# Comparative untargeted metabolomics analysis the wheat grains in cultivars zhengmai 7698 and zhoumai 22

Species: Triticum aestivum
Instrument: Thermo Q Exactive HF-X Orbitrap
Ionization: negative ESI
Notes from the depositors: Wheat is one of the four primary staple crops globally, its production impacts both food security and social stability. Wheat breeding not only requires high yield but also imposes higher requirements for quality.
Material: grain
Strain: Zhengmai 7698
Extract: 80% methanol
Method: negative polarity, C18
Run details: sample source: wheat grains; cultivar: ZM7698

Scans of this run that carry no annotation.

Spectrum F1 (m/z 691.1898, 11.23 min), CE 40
112.9853,56
146.1712,14
248.9635,15
250.1808,14
300.9832,100
351.2537,16
457.7059,12
684.2677,16

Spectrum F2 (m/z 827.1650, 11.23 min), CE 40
73.0133,12
175.0667,12
279.2364,16
300.9967,100
644.1107,16
711.0937,22

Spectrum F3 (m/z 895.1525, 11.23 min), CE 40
62.9109,5
178.9059,6
213.9313,9
213.9523,100
300.9781,23

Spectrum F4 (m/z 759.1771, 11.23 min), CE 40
78.9580,22
80.0997,17
101.9379,18
112.9854,49
165.9304,18
255.2374,33
300.9901,100
541.5692,19
648.7350,19
680.2664,22

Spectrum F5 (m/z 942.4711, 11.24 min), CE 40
220.9553,21
247.1342,19
300.9957,100
381.1801,21
620.6036,23

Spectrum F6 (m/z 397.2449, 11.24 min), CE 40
59.0130,8
80.0781,4
90.9272,4
90.9333,12
96.9600,5
101.0245,3
102.9333,5
112.9865,5
146.9243,11
192.9311,19
283.2643,19
300.9717,17
301.0154,11
339.2446,11
341.2542,36
369.2491,37
376.9984,6
397.2448,100

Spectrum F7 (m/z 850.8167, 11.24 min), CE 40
103.9538,27
133.8316,26
252.7973,26
295.7249,25
300.9398,23
300.9967,100
309.7440,25
563.2739,25
785.3915,26

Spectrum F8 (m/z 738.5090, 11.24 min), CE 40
78.9579,33
82.0556,2
96.9688,4
152.9950,33
279.2330,100
301.0064,6
458.2711,4
647.7849,2
738.5094,51

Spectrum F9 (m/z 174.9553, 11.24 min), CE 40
118.9651,30
146.9602,100
160.9759,7
174.9553,17

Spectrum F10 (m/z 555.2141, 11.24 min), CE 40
112.9845,100
180.9725,12
248.9612,6
283.2643,40
300.9972,5
351.2520,56
419.2393,9
487.2292,2

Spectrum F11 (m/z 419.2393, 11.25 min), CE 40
81.0337,3
112.9845,67
120.9532,2
123.0453,9
145.1795,2
167.9859,2
216.1923,20
283.2319,4
283.2642,78
300.9734,4
301.0087,4
330.7800,2
351.2065,5
351.2516,100
373.3118,25

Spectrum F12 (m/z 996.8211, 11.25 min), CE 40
88.0088,10
162.8139,11
172.0489,11
300.9863,100
709.9800,22

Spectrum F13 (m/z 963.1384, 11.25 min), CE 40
159.0498,44
205.1096,39
300.9697,76
301.0053,100
633.9391,42

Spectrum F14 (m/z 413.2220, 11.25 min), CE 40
84.0829,2
118.9661,8
146.9620,7
160.9777,7
172.9789,2
283.2690,4
300.9760,17
301.0191,6
361.1782,3
381.2016,7
383.2118,11
385.2298,4
413.2224,100

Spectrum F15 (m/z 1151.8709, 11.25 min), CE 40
129.9398,23
279.2368,50
300.9106,20
300.9707,100
301.0290,49
342.3890,26
462.0578,27
712.1772,21
1031.5839,30

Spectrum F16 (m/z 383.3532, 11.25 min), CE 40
57.9911,1
99.9247,4
110.9747,16
115.9205,2
116.9276,7
178.9482,1
178.9625,7
201.8300,1
300.9807,1
335.3344,1
337.3479,40
341.2589,1
355.2746,1
365.3484,1
369.2547,2
383.3535,100

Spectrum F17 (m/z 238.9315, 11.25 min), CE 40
74.9895,5
91.0209,6
102.9557,43
112.9844,4
149.0106,3
222.9933,3
223.0049,4
223.0281,100

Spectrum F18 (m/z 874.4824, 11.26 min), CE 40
135.0281,44
144.0503,40
300.9778,100
301.0140,72
649.0648,53

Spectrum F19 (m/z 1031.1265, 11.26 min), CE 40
255.1259,13
280.9319,14
300.9991,100
516.5101,14
709.9075,21
710.0197,19

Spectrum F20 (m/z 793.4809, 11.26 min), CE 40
112.9856,15
125.9736,15
283.2673,32
290.0789,16
300.9810,100
319.6657,17
351.2549,35
542.1334,16
710.0678,37

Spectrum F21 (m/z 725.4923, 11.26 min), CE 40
51.8954,20
112.9857,61
283.2681,82
300.9895,91
333.0605,24
347.0113,25
351.2579,100
589.5273,35

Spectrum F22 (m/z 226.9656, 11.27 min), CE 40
70.9983,4
86.9926,7
102.9876,10
114.9876,19
130.9826,76
142.9921,2
144.9994,2
158.9777,100
178.9937,2
215.0118,4
215.0380,7

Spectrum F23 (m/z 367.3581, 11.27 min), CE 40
62.9039,1
98.0943,1
135.1736,1
166.1578,1
300.9776,7
301.0212,2
306.9803,1
346.9976,1
367.3586,100

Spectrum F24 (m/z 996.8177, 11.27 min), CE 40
69.0195,15
69.0498,17
159.1512,15
227.0705,15
301.0008,100
452.0185,15
709.7557,21

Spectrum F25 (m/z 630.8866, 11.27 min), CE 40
60.9241,20
93.1071,20
125.9899,19
300.9719,100
301.0158,54

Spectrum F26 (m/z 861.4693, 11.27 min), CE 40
103.0163,25
140.8496,30
181.0516,29
265.8422,29
300.9459,37
301.0014,100
394.1444,34
446.4160,30
709.6640,36

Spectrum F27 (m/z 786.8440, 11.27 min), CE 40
113.9910,15
259.8512,16
296.2937,14
300.9627,32
301.0049,100
349.1135,14
710.0558,47
727.1075,16

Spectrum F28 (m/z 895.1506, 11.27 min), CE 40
62.5044,38
62.5076,25
99.4298,17
102.7208,18
114.1687,17
300.9642,29
301.0058,100
710.0614,34

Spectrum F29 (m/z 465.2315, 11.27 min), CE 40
115.1048,9
130.9838,21
146.9244,10
158.9789,26
159.8572,9
293.7745,10
300.9708,20
301.0107,29
341.2581,16
369.2555,42
397.2453,100
397.3362,11

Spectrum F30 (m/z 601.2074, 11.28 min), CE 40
186.0790,7
214.1191,9
214.1436,100
245.9261,7
300.9815,27
397.2498,9

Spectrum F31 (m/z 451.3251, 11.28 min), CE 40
110.9665,8
110.9745,48
120.0994,5
178.9492,6
178.9629,24
301.0038,17
323.1739,5
324.1261,7
337.1890,11
383.3528,26
451.3256,100

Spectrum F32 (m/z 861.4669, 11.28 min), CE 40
97.0954,20
300.9760,100
301.0181,28
709.6761,30
709.8066,42

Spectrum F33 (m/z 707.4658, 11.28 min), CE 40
82.9626,31
126.1317,29
269.1502,27
277.2206,39
279.2348,69
300.9864,100
301.0430,31
429.1549,30
453.7013,31

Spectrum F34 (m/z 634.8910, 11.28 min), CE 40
159.0700,46
300.9727,100
301.0130,56
401.7456,46
537.0336,40

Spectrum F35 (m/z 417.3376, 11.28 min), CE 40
81.0334,21
123.0441,73
301.0062,2
417.3377,100

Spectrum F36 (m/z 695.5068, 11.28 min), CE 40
73.8859,2
78.9578,55
81.0597,2
96.9694,4
114.9046,2
151.0364,2
152.9950,54
215.1104,30
272.0079,3
279.2329,100
300.9772,5
306.0073,3
308.8293,3
415.1672,3
415.2254,48
433.2385,15
573.5011,2
584.8594,3

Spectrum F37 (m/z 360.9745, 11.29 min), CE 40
52.9676,8
65.9927,8
89.0232,96
89.0686,7
112.9850,16
117.9878,8
157.0114,100
158.9503,9
203.8890,8
221.1554,11
221.2744,8
225.0021,9
283.9196,8
289.3217,8
293.1805,11
300.9943,66

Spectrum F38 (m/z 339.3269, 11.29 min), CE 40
85.9750,2
106.8740,2
116.9965,2
134.9771,3
183.0137,5
228.2584,2
278.9889,3
290.9904,3
300.9632,6
301.0056,13
339.3270,100

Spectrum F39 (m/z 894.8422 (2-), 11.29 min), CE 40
148.0822,23
152.4016,26
163.3372,28
300.9696,88
301.0119,100
354.5857,26
710.0955,75
950.0722,29

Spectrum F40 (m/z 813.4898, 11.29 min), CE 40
255.2351,28
300.9439,28
301.0067,100
467.6562,28
516.4584,29
539.5712,32
666.7059,30
